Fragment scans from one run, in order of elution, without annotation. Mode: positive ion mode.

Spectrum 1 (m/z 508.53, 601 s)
strong (>30%): 508.55
medium (5-30%): 284.30
weak (<5%): 508.33 506.54 506.48 445.23 439.14 371.16 256.27 184.89

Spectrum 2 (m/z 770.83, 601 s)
strong (>30%): 566.89 498.90 430.92 226.95 158.96
medium (5-30%): 707.51 634.87 499.89 362.93 294.94

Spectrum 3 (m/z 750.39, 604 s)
strong (>30%): 711.38 710.39 709.38
medium (5-30%): 748.85 747.85 746.85 712.39 694.36 362.93 226.95

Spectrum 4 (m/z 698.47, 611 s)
strong (>30%): 430.91 226.95
medium (5-30%): 698.59 634.86 566.89 498.90 362.92 302.23 294.94 158.97

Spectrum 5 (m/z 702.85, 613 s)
strong (>30%): 430.91 345.16 226.95
medium (5-30%): 498.90 362.92 346.17 289.10 227.95 158.96 147.12

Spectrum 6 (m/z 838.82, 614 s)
strong (>30%): 702.87 226.95
medium (5-30%): 838.68 770.85 634.88 566.88 498.90 430.91 294.94 158.96

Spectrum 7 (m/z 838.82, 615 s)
strong (>30%): 702.86 566.89 430.91 226.95
medium (5-30%): 838.69 770.85 634.87 498.90 362.92 158.96

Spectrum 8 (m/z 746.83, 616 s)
strong (>30%): 709.38
medium (5-30%): 711.38 710.38 693.34

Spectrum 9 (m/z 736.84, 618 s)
strong (>30%): 430.92 362.93 226.95
medium (5-30%): 634.88 592.92 566.89 431.91 294.94 257.13 158.96

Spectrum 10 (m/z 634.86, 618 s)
strong (>30%): 430.91 362.93 226.95 158.96
medium (5-30%): 632.59 566.89 498.90 431.91 363.93 294.94

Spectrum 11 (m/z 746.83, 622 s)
strong (>30%): 710.38 709.38
medium (5-30%): 746.85 744.84 711.38 693.34 474.94 430.92 226.95
weak (<5%): 174.94

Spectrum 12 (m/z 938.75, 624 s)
strong (>30%): 362.93 226.95
medium (5-30%): 770.84 634.88 566.90 498.90 488.87 430.91 242.93 108.14

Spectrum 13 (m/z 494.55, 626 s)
strong (>30%): 494.56 226.95
medium (5-30%): 494.32 464.52 428.22 362.93 357.15 294.94 162.00 158.96

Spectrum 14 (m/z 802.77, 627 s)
strong (>30%): 430.91 226.95
medium (5-30%): 798.73 634.88 567.89 498.90 389.87 362.93 264.14 158.96

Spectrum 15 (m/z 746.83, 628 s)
strong (>30%): 746.84 709.38
medium (5-30%): 744.83 743.63 711.38 710.39 693.36 228.96 226.95 158.97

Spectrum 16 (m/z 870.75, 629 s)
strong (>30%): 430.92 226.95
medium (5-30%): 867.72 634.89 566.89 498.90 362.93 218.94 158.96 132.22

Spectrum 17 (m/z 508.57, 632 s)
strong (>30%): 508.58
medium (5-30%): 508.37 505.52 474.82 455.49 439.15 389.18 371.16 282.27 240.27

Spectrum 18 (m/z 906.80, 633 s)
strong (>30%): 226.95
medium (5-30%): 770.85 702.86 635.89 634.88 566.89 498.90 430.92 362.93 158.96

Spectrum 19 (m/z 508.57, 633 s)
strong (>30%): 508.58
medium (5-30%): 508.29 506.53 412.92 371.16 306.31 284.30 255.29 226.96 126.09

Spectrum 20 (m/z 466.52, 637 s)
strong (>30%): 466.53
medium (5-30%): 466.31 362.93 265.96 226.95
weak (<5%): 466.77 463.76 430.92 270.31 158.96

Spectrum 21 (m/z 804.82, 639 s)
strong (>30%): 498.90 430.91 226.95
medium (5-30%): 702.86 634.87 566.89 431.93 362.92 158.97 146.12

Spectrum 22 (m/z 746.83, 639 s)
strong (>30%): 746.85 709.38
medium (5-30%): 746.64 744.83 711.38 710.39 693.34 226.95 195.10 158.96

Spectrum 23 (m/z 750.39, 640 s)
strong (>30%): 711.38 710.38 709.38
medium (5-30%): 748.86 747.85 746.85 712.38 693.34 226.95 158.96

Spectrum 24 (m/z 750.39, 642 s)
strong (>30%): 712.38 711.38 710.38 709.38
medium (5-30%): 750.51 747.84 746.85 693.34 226.95 158.96

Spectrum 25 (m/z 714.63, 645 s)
strong (>30%): 714.65 226.95
medium (5-30%): 712.73 711.59 372.17 362.93 242.93 228.96 162.94 158.54

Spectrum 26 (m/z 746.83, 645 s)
strong (>30%): 710.38 709.38
medium (5-30%): 746.85 746.62 744.84 743.83 711.39 313.08 226.95 158.96

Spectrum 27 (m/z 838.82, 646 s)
strong (>30%): 566.89 362.93 226.95
medium (5-30%): 838.84 770.85 702.86 634.89 498.90 430.91 158.97

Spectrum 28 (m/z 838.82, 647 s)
strong (>30%): 566.89 226.95
medium (5-30%): 702.86 634.87 430.91 362.93 294.94 235.14 227.95 158.96

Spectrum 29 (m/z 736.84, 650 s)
strong (>30%): 430.92 226.95
medium (5-30%): 734.55 566.89 362.93 329.29 294.94 227.96 158.97 98.78

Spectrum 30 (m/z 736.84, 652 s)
strong (>30%): 430.92 226.95 158.96
medium (5-30%): 702.87 566.89 528.87 498.89 432.93 431.92 362.93

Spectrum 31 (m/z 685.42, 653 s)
strong (>30%): 685.44
weak (<5%): 683.44 650.41 566.89 498.90 430.92 359.26 226.95 200.96 174.95

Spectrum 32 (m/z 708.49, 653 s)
strong (>30%): 708.51 663.45 551.33 496.27 495.27
medium (5-30%): 705.79 705.48 664.47 552.34 158.97

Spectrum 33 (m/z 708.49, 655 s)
strong (>30%): 708.51 664.46 663.45 551.33 496.27 495.27
medium (5-30%): 608.39 607.39 552.33 439.20

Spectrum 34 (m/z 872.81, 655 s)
strong (>30%): 430.92 226.95
medium (5-30%): 703.90 703.87 702.87 634.87 566.89 511.35 498.89 362.93

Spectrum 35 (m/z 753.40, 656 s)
strong (>30%): 710.38 709.37 686.44 685.43 226.95
medium (5-30%): 753.41 712.38 711.38 695.34 687.45

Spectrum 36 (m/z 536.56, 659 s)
strong (>30%): 536.58
medium (5-30%): 534.80 534.56 533.85 533.54 533.32 285.30 284.29 226.95 158.97

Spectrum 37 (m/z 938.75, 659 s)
strong (>30%): 226.95
medium (5-30%): 838.82 702.87 634.88 612.43 566.88 430.91 362.93 227.95 158.97

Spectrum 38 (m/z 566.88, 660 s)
strong (>30%): 430.91 362.93 226.95 158.96
medium (5-30%): 566.63 564.65 431.92 430.97 363.93 294.94

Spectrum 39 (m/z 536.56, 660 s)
strong (>30%): 536.58
medium (5-30%): 533.82 521.58 285.30 284.29 282.28 271.33 250.11 249.08 115.09

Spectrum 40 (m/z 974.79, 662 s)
strong (>30%): 838.83 362.93 226.95
medium (5-30%): 906.83 770.85 702.86 566.89 498.90 430.91 227.96

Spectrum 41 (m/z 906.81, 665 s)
strong (>30%): 702.86 634.87 362.92 226.95
medium (5-30%): 772.85 770.85 566.89 498.90 430.92 158.96

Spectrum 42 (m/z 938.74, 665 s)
strong (>30%): 226.95
medium (5-30%): 795.57 566.90 498.91 492.20 430.92 362.93 270.07 217.58 158.96

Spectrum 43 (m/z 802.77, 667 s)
strong (>30%): 430.91 226.95
medium (5-30%): 702.86 520.57 498.90 362.93 260.94 158.96 146.12 55.76

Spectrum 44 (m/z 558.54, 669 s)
strong (>30%): 558.56
medium (5-30%): 555.34 430.92 420.89 362.93 352.90 294.94 226.95 210.88 158.96

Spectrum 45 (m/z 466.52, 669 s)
strong (>30%): 466.54
medium (5-30%): 466.32 463.79 463.28 430.93 329.14 242.28 226.95 158.97 145.84

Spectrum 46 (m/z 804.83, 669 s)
strong (>30%): 498.90 226.95 146.12
medium (5-30%): 702.87 634.88 430.92 362.94 294.94 158.96 147.12

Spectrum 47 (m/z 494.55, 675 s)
strong (>30%): 494.57 226.95
medium (5-30%): 492.55 362.96 362.93 357.07 294.94 290.06 212.03 158.96

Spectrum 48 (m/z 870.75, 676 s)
strong (>30%): 566.89 430.91 226.95
medium (5-30%): 838.83 634.87 498.91 362.92 294.94 158.97 106.96

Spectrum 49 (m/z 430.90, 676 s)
strong (>30%): 226.95
medium (5-30%): 429.32 362.92 294.94 227.95 158.96

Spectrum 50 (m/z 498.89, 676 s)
strong (>30%): 226.95
medium (5-30%): 497.31 496.58 496.54 496.31 362.93 294.94 228.96 227.95 158.96

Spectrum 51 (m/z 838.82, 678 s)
strong (>30%): 566.89 430.91 226.95
medium (5-30%): 703.88 702.86 634.88 362.93 294.94 227.96 158.96

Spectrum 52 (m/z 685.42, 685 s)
strong (>30%): 685.43
medium (5-30%): 685.31 679.58 600.36 451.24 430.90 357.15 226.95 209.17 158.96

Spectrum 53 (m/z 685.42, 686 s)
strong (>30%): 685.43
medium (5-30%): 685.50 521.60 387.31 362.93 310.94 265.96 242.94 226.95 110.03

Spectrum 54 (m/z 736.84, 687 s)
strong (>30%): 498.90 430.92 226.95
medium (5-30%): 736.49 702.87 566.88 530.84 362.92 228.95 158.96

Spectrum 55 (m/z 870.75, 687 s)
strong (>30%): 362.92 226.95
medium (5-30%): 867.56 770.84 702.86 634.87 566.89 498.90 430.91 227.95

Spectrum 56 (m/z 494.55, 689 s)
strong (>30%): 494.57 226.95
medium (5-30%): 494.63 492.56 460.29 337.03 311.25 270.28 158.96 52.32

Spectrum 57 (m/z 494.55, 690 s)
strong (>30%): 494.56 226.95
medium (5-30%): 492.82 430.92 426.15 362.92 357.90 294.94 269.55 158.97

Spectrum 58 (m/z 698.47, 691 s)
strong (>30%): 566.89 430.91 362.92 226.95
medium (5-30%): 698.50 498.90 445.97 420.89 411.06 158.97

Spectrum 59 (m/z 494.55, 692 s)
strong (>30%): 494.56 226.95
medium (5-30%): 494.66 494.22 425.89 375.22 362.93 166.07 158.96 114.18

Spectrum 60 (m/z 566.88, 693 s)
strong (>30%): 430.91 362.93 226.95
medium (5-30%): 564.65 498.90 431.92 363.93 294.94 227.95 158.96

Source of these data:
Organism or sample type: Cyanobacteria
Mass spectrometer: maXis
Preparation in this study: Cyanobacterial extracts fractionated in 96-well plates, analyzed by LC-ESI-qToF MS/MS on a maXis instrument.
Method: LC-ESI-qToF MS/MS, maXis
Project: Cyanobacteria
